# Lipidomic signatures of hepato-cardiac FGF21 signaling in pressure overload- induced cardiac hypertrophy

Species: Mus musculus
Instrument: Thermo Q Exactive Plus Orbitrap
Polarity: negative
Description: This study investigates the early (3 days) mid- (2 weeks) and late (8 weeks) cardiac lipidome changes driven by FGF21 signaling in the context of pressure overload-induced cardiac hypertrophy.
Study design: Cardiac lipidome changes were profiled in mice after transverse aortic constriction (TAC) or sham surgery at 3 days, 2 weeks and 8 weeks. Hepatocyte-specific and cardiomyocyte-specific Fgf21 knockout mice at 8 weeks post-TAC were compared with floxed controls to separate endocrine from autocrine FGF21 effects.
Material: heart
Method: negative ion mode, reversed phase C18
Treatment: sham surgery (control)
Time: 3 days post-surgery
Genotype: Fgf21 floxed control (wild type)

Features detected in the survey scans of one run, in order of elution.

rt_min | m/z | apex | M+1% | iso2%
0.17 | 202.8564 | 2.0e5 | - | -
0.19 | 220.8868 | 9.2e4 | - | -
0.39 | 212.9103 | 2.2e5 | - | -
0.49 | 202.8564 | 2.3e5 | - | -
0.51 | 221.8292 | 1.3e5 | - | -
0.51 | 244.8971 | 1.3e5 | - | -
0.51 | 220.8324 | 9.6e4 | - | -
0.51 | 279.8720 | 8.9e4 | - | -
0.52 | 163.8962 | 1.7e5 | - | -
0.52 | 225.0070 | 1.3e5 | - | -
0.52 | 220.8868 | 1.1e5 | - | -
0.55 | 165.0183 | 9.1e4 | - | -
0.58 | 227.0921 | 1.4e5 | - | -
0.58 | 185.0809 | 1.4e5 | - | -
0.58 | 157.0494 | 1.0e5 | - | -
0.58 | 221.0038 | 1.0e5 | - | -
0.58 | 181.0859 | 8.5e4 | - | -
0.58 | 215.0919 | 7.3e4 | - | -
0.58 | 417.0176 | 6.5e4 | - | -
0.58 | 155.0702 | 6.3e4 | - | -
0.61 | 203.9453 | 2.5e5 | - | -
0.61 | 171.9458 | 2.2e5 | - | -
0.61 | 244.9639 | 1.8e5 | - | -
0.61 | 242.1760 | 1.5e5 | - | -
0.61 | 201.1124 | 1.2e5 | - | -
0.61 | 175.0270 | 1.2e5 | - | -
0.61 | 156.9981 | 1.1e5 | - | -
0.61 | 211.0968 | 9.2e4 | - | -
0.65 | 173.9251 | 2.4e5 | - | -
0.65 | 206.9719 | 2.4e5 | - | -
0.65 | 159.8925 | 2.3e5 | - | -
0.65 | 242.9057 | 2.3e5 | - | -
0.65 | 178.9767 | 2.0e5 | - | -
0.65 | 306.9098 | 1.9e5 | - | -
0.65 | 161.8928 | 1.5e5 | - | -
0.65 | 201.9399 | 1.1e5 | - | -
0.65 | 263.9175 | 9.2e4 | - | -
0.65 | 216.8532 | 7.7e4 | - | -
0.65 | 215.1283 | 7.3e4 | - | -
0.67 | 287.9040 | 2.8e5 | - | -
0.67 | 160.8915 | 2.4e5 | - | -
0.67 | 156.8937 | 2.2e5 | - | -
0.67 | 165.9779 | 1.5e5 | - | -
0.67 | 204.9397 | 1.4e5 | - | -
0.67 | 158.8920 | 1.4e5 | - | -
0.67 | 164.8943 | 1.3e5 | - | -
0.67 | 299.8758 | 1.2e5 | - | -
0.67 | 202.9388 | 1.1e5 | - | -
0.67 | 500.9203 | 8.5e4 | - | -
0.67 | 159.1014 | 7.9e4 | - | -
0.67 | 198.9410 | 7.7e4 | - | -
0.67 | 187.8878 | 7.6e4 | - | -
0.67 | 188.8867 | 7.4e4 | - | -
0.67 | 184.8888 | 6.3e4 | - | -
0.69 | 199.8638 | 1.1e5 | - | -
0.69 | 229.1442 | 8.3e4 | - | -
0.69 | 420.8904 | 6.6e4 | - | -
0.70 | 256.9065 | 2.8e5 | - | -
0.70 | 253.1446 | 1.3e5 | - | -
0.70 | 243.1601 | 8.9e4 | - | -
0.71 | 241.1808 | 7.8e4 | - | -
0.71 | 209.1539 | 7.7e4 | - | -
0.71 | 173.1172 | 7.1e4 | - | -
0.72 | 223.1698 | 1.1e5 | - | -
0.72 | 409.0968 | 8.1e4 | - | -
0.72 | 214.0503 | 7.5e4 | - | -
0.74 | 587.3597 | 2.0e5 | - | -
0.74 | 391.1074 | 1.5e5 | - | -
0.74 | 265.1481 | 1.3e5 | - | -
0.74 | 392.0942 | 1.0e5 | - | -
0.74 | 438.0994 | 9.9e4 | - | -
0.74 | 396.0995 | 8.0e4 | - | -
0.74 | 235.1337 | 7.7e4 | - | -
0.74 | 361.1641 | 6.9e4 | - | -
0.74 | 311.2233 | 6.4e4 | - | -
0.75 | 376.0991 | 2.0e5 | - | -
0.75 | 260.8991 | 1.9e5 | - | -
0.75 | 218.9880 | 1.2e5 | - | -
0.75 | 456.2972 | 1.0e5 | - | -
0.75 | 259.9042 | 1.0e5 | - | -
0.75 | 202.8583 | 9.3e4 | - | -
0.75 | 361.1517 | 8.8e4 | - | -
0.75 | 309.1655 | 8.5e4 | - | -
0.75 | 510.0794 | 8.0e4 | - | -
0.75 | 552.0766 | 7.9e4 | - | -
0.75 | 295.1551 | 6.7e4 | - | -
0.75 | 187.1330 | 6.3e4 | - | -
0.76 | 243.1964 | 1.4e5 | - | -
0.76 | 267.1968 | 1.3e5 | - | -
0.76 | 241.1443 | 1.2e5 | - | -
0.76 | 422.1048 | 1.1e5 | - | -
0.76 | 313.1651 | 8.8e4 | - | -
0.76 | 314.8682 | 7.8e4 | - | -
0.76 | 237.1131 | 6.3e4 | - | -
0.79 | 229.8613 | 1.6e5 | - | -
0.79 | 300.7845 | 8.8e4 | 30 | -
0.79 | 239.0671 | 8.4e4 | - | -
0.80 | 311.1639 | 2.4e5 | 19 | -
0.80 | 194.0814 | 2.2e5 | - | -
0.80 | 225.1856 | 1.6e5 | - | -
0.80 | 421.8856 | 1.0e5 | - | -
0.80 | 183.8551 | 9.0e4 | - | -
0.80 | 212.9973 | 6.3e4 | - | -
0.80 | 331.1922 | 6.3e4 | - | -
0.81 | 249.1497 | 7.1e4 | - | -
0.82 | 417.8764 | 7.9e4 | - | -
0.83 | 200.8508 | 2.0e5 | - | -
0.83 | 234.8196 | 1.1e5 | - | -
0.83 | 197.8558 | 9.3e4 | - | -
0.83 | 394.2967 | 7.0e4 | - | -
0.83 | 488.0814 | 6.5e4 | - | -
0.84 | 208.0972 | 2.1e5 | - | -
0.84 | 219.8323 | 1.8e5 | - | -
0.84 | 269.2127 | 1.5e5 | - | -
0.84 | 458.3132 | 1.1e5 | 31 | -
0.85 | 586.3161 | 2.7e5 | 39 | -
0.85 | 440.3024 | 1.5e5 | 26 | -
0.85 | 161.9124 | 1.4e5 | - | -
0.85 | 277.8749 | 1.3e5 | - | -
0.86 | 239.1651 | 1.4e5 | - | -
0.86 | 299.7767 | 7.3e4 | - | -
0.87 | 190.8584 | 7.2e4 | - | -
0.87 | 498.2635 | 7.2e4 | - | -
0.89 | 562.3159 | 1.6e5 | 33 | -
0.90 | 325.1808 | 1.7e5 | - | -
0.90 | 277.2176 | 7.7e4 | - | -
0.90 | 402.8816 | 6.9e4 | - | -
0.90 | 322.7983 | 6.3e4 | - | -
0.91 | 233.1544 | 2.3e5 | 20 | -
0.91 | 726.3113 | 1.3e5 | 50 | -
0.91 | 324.8981 | 1.2e5 | - | -
0.91 | 216.8455 | 1.1e5 | - | -
0.93 | 512.3000 | 1.2e5 | - | -
0.93 | 761.2609 | 9.3e4 | - | -
0.93 | 760.2622 | 8.3e4 | - | -
0.94 | 552.3105 | 1.5e5 | - | -
0.94 | 466.3177 | 6.8e4 | - | -
0.94 | 277.0108 | 6.4e4 | - | -
0.95 | 227.2012 | 2.5e5 | - | -
0.95 | 297.8788 | 1.5e5 | - | -
0.95 | 245.0042 | 7.7e4 | - | -
0.96 | 416.3025 | 1.2e5 | - | -
0.96 | 212.9973 | 8.9e4 | - | -
0.96 | 557.0258 | 6.7e4 | - | -
0.98 | 241.1808 | 1.1e5 | - | -
0.99 | 552.2741 | 2.4e5 | 31 | -
0.99 | 230.9882 | 8.4e4 | - | -
0.99 | 673.2079 | 8.1e4 | - | -
0.99 | 334.9973 | 7.7e4 | - | -
1.00 | 442.3181 | 1.5e5 | - | -
1.00 | 245.0043 | 8.7e4 | - | -
1.00 | 556.3264 | 7.0e4 | - | -
1.00 | 249.0156 | 6.4e4 | - | -
1.01 | 253.2174 | 2.2e5 | 21 | -
1.01 | 678.3105 | 1.3e5 | - | -
1.01 | 189.0072 | 1.1e5 | - | -
1.01 | 650.2833 | 8.1e4 | - | -
1.01 | 267.1969 | 7.9e4 | - | -
1.02 | 504.3105 | 2.3e5 | 26 | -
1.02 | 333.0187 | 9.7e4 | - | -
1.02 | 301.9560 | 7.8e4 | - | -
1.02 | 467.0144 | 7.0e4 | - | -
1.04 | 713.2604 | 1.2e5 | 59 | -
1.04 | 712.2623 | 1.0e5 | - | -
1.04 | 1083.6645 | 6.7e4 | 83 | -
1.04 | 303.2335 | 6.4e4 | - | -
1.04 | 445.0122 | 6.3e4 | - | -
1.05 | 514.3204 | 1.1e5 | - | -
1.05 | 188.0919 | 8.7e4 | - | -
1.05 | 488.3050 | 6.9e4 | - | -
1.06 | 359.8463 | 9.3e4 | - | -
1.06 | 504.2999 | 7.2e4 | - | -
1.06 | 230.9882 | 6.4e4 | - | -
1.07 | 526.3155 | 1.7e5 | 28 | -
1.07 | 526.2947 | 1.6e5 | 29 | -
1.07 | 256.9553 | 8.2e4 | - | -
1.10 | 250.1449 | 1.1e5 | - | -
1.10 | 288.9041 | 6.6e4 | - | -
1.11 | 401.8814 | 2.3e5 | - | -
1.11 | 456.8336 | 6.9e4 | - | -
1.11 | 220.8869 | 6.6e4 | - | -
1.12 | 417.8767 | 6.8e4 | - | -
1.12 | 283.7818 | 6.5e4 | - | -
1.14 | 249.1496 | 1.5e5 | 19 | -
1.15 | 202.8623 | 9.2e4 | - | -
1.15 | 197.8558 | 8.1e4 | - | -
1.15 | 552.3319 | 6.3e4 | - | -
1.16 | 349.8174 | 7.5e4 | - | -
1.21 | 332.8274 | 1.4e5 | - | -
1.21 | 307.9079 | 1.3e5 | - | -
1.22 | 450.3597 | 8.5e4 | - | -
1.22 | 712.4053 | 7.6e4 | - | -
1.23 | 212.9971 | 1.2e5 | - | -
1.23 | 152.9957 | 1.2e5 | - | -
1.23 | 209.0036 | 1.2e5 | - | -
1.23 | 405.0176 | 9.8e4 | - | -
1.23 | 162.9976 | 8.6e4 | - | -
1.23 | 192.9885 | 8.2e4 | - | -
1.23 | 451.0394 | 7.0e4 | - | -
1.23 | 479.0340 | 6.9e4 | - | -
1.23 | 269.2126 | 6.7e4 | - | -
1.23 | 643.0412 | 6.6e4 | - | -
1.24 | 321.2205 | 1.9e5 | 26 | -
1.24 | 264.1608 | 1.9e5 | - | -
1.24 | 265.0107 | 1.0e5 | - | -
1.24 | 561.0372 | 8.7e4 | - | -
1.24 | 511.0401 | 8.6e4 | - | -
1.24 | 643.2546 | 8.5e4 | - | -
1.24 | 337.0299 | 8.2e4 | - | -
1.24 | 367.0042 | 6.8e4 | - | -
1.24 | 255.0262 | 6.7e4 | - | -
1.24 | 451.0029 | 6.6e4 | - | -
1.24 | 503.0161 | 6.6e4 | - | -
1.25 | 200.1186 | 1.4e5 | - | -
1.25 | 530.3030 | 1.3e5 | - | -
1.25 | 343.8534 | 1.1e5 | - | -
1.25 | 792.1841 | 1.1e5 | 37 | -
1.25 | 670.2897 | 9.6e4 | - | -
1.25 | 340.8601 | 9.5e4 | - | -
1.25 | 305.0233 | 8.8e4 | - | -
1.25 | 230.9881 | 8.6e4 | - | -
1.25 | 248.9992 | 8.5e4 | - | -
1.25 | 501.0367 | 7.8e4 | - | -
1.25 | 400.3441 | 7.6e4 | - | -
1.25 | 583.0401 | 6.8e4 | - | -
1.25 | 244.9852 | 6.7e4 | - | -
1.25 | 551.0336 | 6.5e4 | - | -
1.26 | 480.3005 | 1.8e5 | 42 | -
1.26 | 791.1861 | 1.1e5 | - | -
1.26 | 245.0041 | 9.0e4 | - | -
1.26 | 389.0060 | 8.9e4 | - | -
1.26 | 154.9913 | 8.9e4 | - | -
1.26 | 557.3213 | 8.0e4 | - | -
1.26 | 419.0331 | 7.7e4 | - | -
1.26 | 381.0199 | 7.4e4 | - | -
1.26 | 533.0432 | 7.4e4 | - | -
1.26 | 460.2843 | 7.3e4 | - | -
1.26 | 353.0050 | 7.1e4 | - | -
1.26 | 180.9908 | 6.7e4 | - | -
1.26 | 348.9934 | 6.6e4 | - | -
1.26 | 543.0466 | 6.3e4 | - | -
1.26 | 313.8632 | 6.2e4 | - | -
1.28 | 212.9974 | 1.1e5 | - | -
1.28 | 186.9978 | 9.9e4 | - | -
1.28 | 415.0218 | 9.5e4 | - | -
1.28 | 497.0249 | 7.7e4 | - | -
1.28 | 349.0136 | 7.7e4 | - | -
1.28 | 447.0279 | 7.6e4 | - | -
1.28 | 183.0065 | 7.1e4 | - | -
1.28 | 413.0262 | 7.0e4 | - | -
1.28 | 331.0030 | 6.7e4 | - | -
1.29 | 624.3527 | 2.1e5 | 31 | -
1.29 | 273.0170 | 1.1e5 | - | -
1.29 | 1061.6804 | 1.1e5 | 51 | -
1.29 | 437.0235 | 9.6e4 | - | -
1.29 | 332.9985 | 9.3e4 | - | -
1.29 | 321.0183 | 8.7e4 | - | -
1.29 | 469.0298 | 8.6e4 | - | -
1.29 | 429.0371 | 8.0e4 | - | -
1.29 | 465.0183 | 7.6e4 | - | -
1.29 | 487.0211 | 7.2e4 | - | -
1.29 | 215.0131 | 7.1e4 | - | -
1.29 | 276.9917 | 7.0e4 | - | -
1.29 | 221.0037 | 6.8e4 | - | -
1.29 | 449.0237 | 6.7e4 | - | -
1.29 | 399.0102 | 6.5e4 | - | -
1.30 | 188.9972 | 1.9e5 | - | -
1.30 | 608.3191 | 1.4e5 | - | -
1.30 | 355.0204 | 1.2e5 | - | -
1.30 | 197.0023 | 1.1e5 | - | -
1.30 | 314.8610 | 1.1e5 | - | -
1.30 | 506.3256 | 8.6e4 | - | -
1.30 | 289.0119 | 7.9e4 | - | -
1.30 | 223.0195 | 7.7e4 | - | -
1.30 | 195.0066 | 7.3e4 | - | -
1.30 | 947.6117 | 7.0e4 | - | -
1.30 | 164.9957 | 6.8e4 | - | -
1.30 | 358.9961 | 6.6e4 | - | -
1.30 | 413.0062 | 6.5e4 | - | -
1.30 | 365.0250 | 6.4e4 | - | -
1.30 | 295.2282 | 1.0e5 | - | -
1.30 | 188.0919 | 9.8e4 | - | -
1.30 | 387.0271 | 8.4e4 | - | -
1.30 | 431.0163 | 7.8e4 | - | -
1.30 | 536.3004 | 7.3e4 | - | -
1.30 | 515.0151 | 6.9e4 | - | -
1.30 | 427.0212 | 6.7e4 | - | -
1.31 | 483.0094 | 6.6e4 | - | -
1.33 | 341.0044 | 1.2e5 | - | -
1.33 | 301.9560 | 6.7e4 | - | -
1.33 | 527.0352 | 6.5e4 | - | -
1.34 | 390.2691 | 9.7e4 | - | -
1.35 | 452.2715 | 1.2e5 | - | -
1.35 | 299.2597 | 6.4e4 | - | -
1.36 | 584.3580 | 1.3e5 | 31 | -
1.37 | 229.8613 | 1.3e5 | - | -
1.39 | 401.8814 | 2.5e5 | - | -
1.39 | 592.3630 | 1.4e5 | - | -
1.39 | 283.7819 | 6.6e4 | - | -
1.40 | 277.8750 | 8.1e4 | - | -
1.41 | 450.3598 | 1.6e5 | 34 | -
1.42 | 349.8174 | 7.6e4 | - | -
1.43 | 524.3365 | 2.0e5 | - | -
1.46 | 684.4106 | 1.1e5 | 43 | -
1.48 | 260.8992 | 1.1e5 | - | -
1.49 | 526.3522 | 2.8e5 | 27 | -
1.50 | 555.3506 | 2.4e5 | 20 | -
1.53 | 256.9065 | 2.0e5 | - | -
1.53 | 200.8508 | 1.9e5 | - | -
1.53 | 222.8840 | 6.3e4 | - | -
1.58 | 161.9125 | 1.2e5 | - | -
1.58 | 466.2944 | 7.1e4 | - | -
1.60 | 234.8197 | 8.7e4 | - | -
1.61 | 401.1432 | 1.5e5 | - | -
1.62 | 242.9058 | 9.3e4 | - | -
1.63 | 430.1460 | 6.9e4 | - | -
1.65 | 202.8584 | 7.1e4 | - | -
1.67 | 417.8766 | 8.8e4 | - | -
1.69 | 300.7846 | 8.2e4 | - | -
1.69 | 299.7768 | 6.9e4 | - | -
1.71 | 217.8777 | 6.4e4 | - | -
1.72 | 219.8323 | 1.3e5 | - | -
1.72 | 377.1434 | 1.2e5 | - | -
1.74 | 820.2153 | 1.1e5 | - | -
1.74 | 392.8388 | 6.8e4 | - | -
1.75 | 508.3312 | 1.2e5 | 44 | -
1.75 | 187.1061 | 8.4e4 | - | -
1.75 | 216.8456 | 7.6e4 | - | -
1.75 | 212.9973 | 7.5e4 | - | -
1.76 | 406.1458 | 1.2e5 | - | -
1.76 | 636.3504 | 1.1e5 | 52 | -
1.77 | 558.3339 | 1.1e5 | - | -
1.77 | 314.8610 | 9.9e4 | - | -
1.77 | 269.0056 | 6.7e4 | - | -
1.78 | 819.2174 | 9.5e4 | - | -
1.78 | 585.3525 | 7.1e4 | - | -
1.79 | 652.3840 | 1.5e5 | 27 | -
1.79 | 245.0041 | 7.8e4 | - | -
1.79 | 821.2149 | 7.5e4 | - | -
1.79 | 529.0311 | 7.3e4 | - | -
1.80 | 682.3402 | 2.1e5 | 44 | -
1.80 | 472.3648 | 1.5e5 | 30 | -
1.81 | 283.2646 | 9.8e4 | - | -
1.81 | 557.0257 | 6.7e4 | - | -
1.82 | 183.8551 | 6.3e4 | - | -
1.83 | 230.9882 | 7.5e4 | - | -
1.84 | 594.3787 | 2.4e5 | 31 | -
1.84 | 319.0027 | 7.9e4 | - | -
1.86 | 220.8868 | 1.0e5 | - | -
1.86 | 301.9559 | 9.0e4 | - | -
1.86 | 301.0120 | 8.3e4 | - | -
1.86 | 283.7819 | 7.7e4 | - | -
1.86 | 320.9984 | 7.3e4 | - | -
1.87 | 456.1618 | 2.3e5 | 28 | -
1.88 | 570.1390 | 1.3e5 | 35 | -
1.88 | 472.1564 | 8.4e4 | - | -
1.89 | 401.8814 | 2.6e5 | 35 | -
1.89 | 564.3316 | 1.5e5 | 28 | -
1.91 | 277.8749 | 9.6e4 | - | -
1.91 | 157.8998 | 6.9e4 | - | -
1.91 | 385.0314 | 6.3e4 | - | -
1.92 | 200.8507 | 1.5e5 | - | -
1.92 | 417.8765 | 6.5e4 | - | -
1.93 | 327.1278 | 8.1e4 | - | -
1.93 | 230.9881 | 6.4e4 | - | -
1.97 | 415.0217 | 8.5e4 | - | -
1.97 | 579.0281 | 6.8e4 | - | -
1.98 | 497.0248 | 7.8e4 | - | -
1.98 | 423.0082 | 7.2e4 | - | -
1.98 | 577.0322 | 6.4e4 | - | -
1.99 | 355.0205 | 1.4e5 | - | -
1.99 | 501.0368 | 7.9e4 | - | -
1.99 | 543.0471 | 7.1e4 | - | -
1.99 | 561.0375 | 6.8e4 | - | -
1.99 | 417.0175 | 6.5e4 | - | -
2.00 | 156.9799 | 2.6e5 | - | -
2.00 | 667.5335 | 2.0e5 | 50 | -
2.00 | 241.0104 | 1.5e5 | - | -
2.00 | 323.0140 | 1.3e5 | - | -
2.00 | 351.0092 | 1.0e5 | - | -
2.00 | 305.0233 | 9.9e4 | - | -
2.00 | 186.9979 | 9.5e4 | - | -
2.00 | 214.9932 | 9.1e4 | - | -
2.00 | 197.0024 | 9.0e4 | - | -
2.00 | 245.0043 | 9.0e4 | - | -
2.00 | 234.9997 | 8.7e4 | - | -
2.00 | 519.0270 | 7.8e4 | - | -
2.00 | 412.1932 | 7.7e4 | - | -
2.00 | 503.1556 | 7.4e4 | - | -
2.00 | 451.0393 | 7.3e4 | - | -
2.00 | 481.0132 | 6.7e4 | - | -
2.00 | 401.0426 | 6.7e4 | - | -
2.00 | 365.0249 | 6.6e4 | - | -
2.00 | 611.0346 | 6.4e4 | - | -
2.00 | 449.0239 | 6.2e4 | - | -
2.01 | 486.1935 | 1.5e5 | 31 | -
2.01 | 273.0171 | 1.3e5 | - | -
2.01 | 341.0044 | 1.2e5 | - | -
2.01 | 229.0090 | 8.9e4 | - | -
2.01 | 397.0310 | 8.3e4 | - | -
